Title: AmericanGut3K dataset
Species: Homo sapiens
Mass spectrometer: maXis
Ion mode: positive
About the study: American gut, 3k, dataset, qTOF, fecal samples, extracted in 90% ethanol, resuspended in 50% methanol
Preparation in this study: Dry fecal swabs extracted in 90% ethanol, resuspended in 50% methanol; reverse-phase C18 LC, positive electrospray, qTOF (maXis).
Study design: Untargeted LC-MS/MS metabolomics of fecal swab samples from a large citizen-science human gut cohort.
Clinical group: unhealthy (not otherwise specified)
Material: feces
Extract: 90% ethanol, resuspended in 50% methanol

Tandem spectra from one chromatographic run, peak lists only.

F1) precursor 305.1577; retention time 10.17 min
305.157 100
80.050 23
303.148 22
303.314 16
276.116 7
257.266 7
303.100 7

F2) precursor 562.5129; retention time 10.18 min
559.379 100
562.517 42
559.519 26
560.380 24
515.325 20
560.536 18
560.450 16
516.335 14
546.528 12
547.515 11
210.877 11
560.255 9
133.099 9
300.320 8
528.520 8
156.084 8
193.196 8
229.085 8

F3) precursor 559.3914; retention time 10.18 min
515.319 100
363.248 37
557.450 37
557.536 37
544.697 34
556.384 34
87.044 31
163.907 28
164.112 28
557.487 27
349.160 25
491.997 24
516.339 24
557.355 23
183.062 22
224.056 22
507.223 22
421.359 20

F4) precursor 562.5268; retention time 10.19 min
559.379 100
559.525 53
560.373 49
560.526 24
515.323 21
562.519 18
264.263 17
412.280 11
206.123 10
242.284 10
560.260 10
201.162 10
295.240 10
301.223 9
481.335 9
516.311 9
133.102 8
422.433 8

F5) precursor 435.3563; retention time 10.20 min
98.985 100
227.198 7
215.184 5
433.336 5
315.189 4
86.103 4
267.846 4

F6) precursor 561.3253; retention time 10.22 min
561.322 100
559.380 59
559.514 21
559.150 11
264.264 7
299.148 5
85.100 5
247.756 5
262.252 4
536.359 4
559.612 4
558.424 4
121.099 4
215.266 4
405.173 4
558.528 4
559.199 4
522.168 3

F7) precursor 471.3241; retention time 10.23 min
471.331 100
468.362 5
469.359 5
469.289 4
219.909 4
469.489 4
244.084 4
101.075 4
386.969 3
469.541 3
469.402 2
421.317 2
89.055 2

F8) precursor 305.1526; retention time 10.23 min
80.053 100
303.144 80
82.945 74
81.052 61
81.071 59
303.240 50
303.275 48
139.974 46
303.123 41

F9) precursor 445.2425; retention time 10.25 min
445.243 100
443.330 31
399.230 10
220.110 6
443.271 6
422.300 5
369.218 5
226.120 4
404.290 4
341.180 4
187.038 4
400.237 4
399.150 3
185.987 3
159.914 3
424.385 3
139.071 3

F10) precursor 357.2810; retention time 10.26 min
357.276 100
355.249 22
203.177 13
215.181 12
229.196 10
261.181 9
133.102 9
262.186 8
203.145 7
246.181 7
147.118 7
167.998 7
211.154 6
231.206 6
249.186 6
90.978 6
105.057 6
321.257 6

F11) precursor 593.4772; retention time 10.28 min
593.474 100
590.407 14
515.321 10
591.371 9
591.085 9
590.552 9
304.272 8
286.688 7
365.254 7
550.989 7
206.111 7
221.149 7
238.959 7
590.312 6
109.104 6
574.563 6
283.243 5
591.258 5

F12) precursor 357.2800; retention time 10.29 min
355.248 100
355.284 64
167.106 25
175.149 21
195.138 21
221.157 21
109.104 20
201.166 18
223.179 18
239.177 18
165.092 15
311.160 15
338.241 13
147.115 12
229.199 12
81.069 12
97.102 12
222.972 12

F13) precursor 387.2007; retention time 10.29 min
387.199 100
385.255 17
341.191 17
385.299 11
346.999 7
135.118 6
313.174 6
329.981 5
284.153 5
371.178 4
117.029 4
189.075 4
296.204 4
121.101 3
342.195 3
385.219 3
371.214 3

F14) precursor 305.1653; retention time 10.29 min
80.051 100
124.068 41
303.143 37
114.065 35
303.098 32
240.874 28
287.080 27
303.237 27
163.118 21
247.151 20

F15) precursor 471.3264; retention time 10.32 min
471.329 100
451.355 7
429.197 5
469.308 5
423.329 5
425.050 5
469.350 5
468.392 4
469.203 4
430.980 4
323.197 3
469.409 3
448.983 3

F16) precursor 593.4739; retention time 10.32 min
593.477 100
591.363 19
591.451 12
590.441 11
471.294 11
590.550 9
590.363 9
213.107 9
226.045 9
565.329 9
165.083 8
262.268 8
310.313 8
537.312 8
165.157 7
577.533 7
95.084 7
546.271 7

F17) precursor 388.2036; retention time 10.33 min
388.209 100
386.243 35
341.202 32
342.199 30
385.270 25
371.230 22
366.943 20
348.236 20
171.081 16
218.082 16
319.135 16
184.976 16
283.136 16
341.166 15
319.000 14
175.003 13
347.246 12
357.203 12

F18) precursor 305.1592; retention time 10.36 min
305.157 100
80.050 8
181.068 7
209.263 7
113.064 6
285.304 6
303.139 6
303.307 4
109.099 4
303.098 4

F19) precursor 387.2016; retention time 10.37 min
387.198 100
385.262 24
380.945 4
385.138 4
368.995 3
276.028 3
321.098 3
283.154 3
326.074 3
327.210 3
371.731 3
311.225 3
341.194 3
385.213 3
342.195 3
310.271 2
343.020 2

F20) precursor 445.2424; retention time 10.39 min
445.239 100
399.236 21
443.332 16
443.300 14
133.086 6
342.194 5
347.258 5
404.978 4
85.102 4
248.244 4
360.969 4
340.936 3
443.213 3
165.091 3
341.195 3
87.979 3
144.079 3
353.231 3

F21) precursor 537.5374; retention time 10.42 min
282.278 100
537.533 60
299.309 30
283.282 29
281.295 21
284.282 8
282.186 6
471.786 5
477.244 5
254.249 4

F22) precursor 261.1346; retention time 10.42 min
261.132 100
90.976 12
238.876 7

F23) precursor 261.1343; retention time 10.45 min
261.132 100
76.121 7
205.155 6

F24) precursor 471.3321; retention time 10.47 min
471.327 100
469.454 4
469.385 3
197.138 3
469.320 2
434.411 2
156.106 2
101.063 2
468.264 2
469.193 2
469.283 2
451.329 2
404.966 2
465.882 2
468.419 2

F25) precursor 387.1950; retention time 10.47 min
387.199 100
385.255 30
341.200 11
219.058 4
299.200 4
341.152 4
383.293 4
359.215 3
151.149 3
339.334 3
319.968 3
385.164 3
287.131 2

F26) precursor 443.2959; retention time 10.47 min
443.299 100
399.237 51
341.193 18
327.209 18
441.287 17
175.134 15
380.998 15
400.238 12
441.200 12
440.522 11
87.043 10
324.982 9
361.153 8

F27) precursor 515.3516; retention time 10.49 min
515.354 100
512.498 7
512.453 5
311.277 4
243.023 4
375.172 3
513.204 3
513.330 3
470.314 3
465.369 3
171.134 3
335.177 3
411.265 3
420.426 3
476.980 3
446.249 3
283.112 2
512.261 2

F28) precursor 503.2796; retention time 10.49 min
503.284 100
501.336 13
457.277 8
219.098 5
365.114 5
187.150 4
501.192 4
437.246 4
298.973 3
91.055 3
437.963 3
227.950 3
387.182 3
422.977 3
364.206 3
458.277 3
300.112 2
350.907 2

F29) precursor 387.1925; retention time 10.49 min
385.258 100
341.194 45
177.106 16
295.020 15
241.074 13
216.929 12
283.143 11

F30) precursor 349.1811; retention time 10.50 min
349.183 100
347.166 13
253.960 10
151.145 8
193.078 7
179.087 6
195.059 6
347.096 5
347.137 5

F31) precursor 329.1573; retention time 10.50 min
329.156 100
327.186 11
327.216 11
283.148 10
193.085 9
307.974 8
90.975 8
327.373 8
261.200 7
110.034 7
245.873 7
312.327 7
135.113 6
286.989 6

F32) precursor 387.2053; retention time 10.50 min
385.253 100
385.296 75
207.106 21
315.206 18
318.920 17
341.210 16
342.196 13
141.089 12
300.942 12
385.161 11
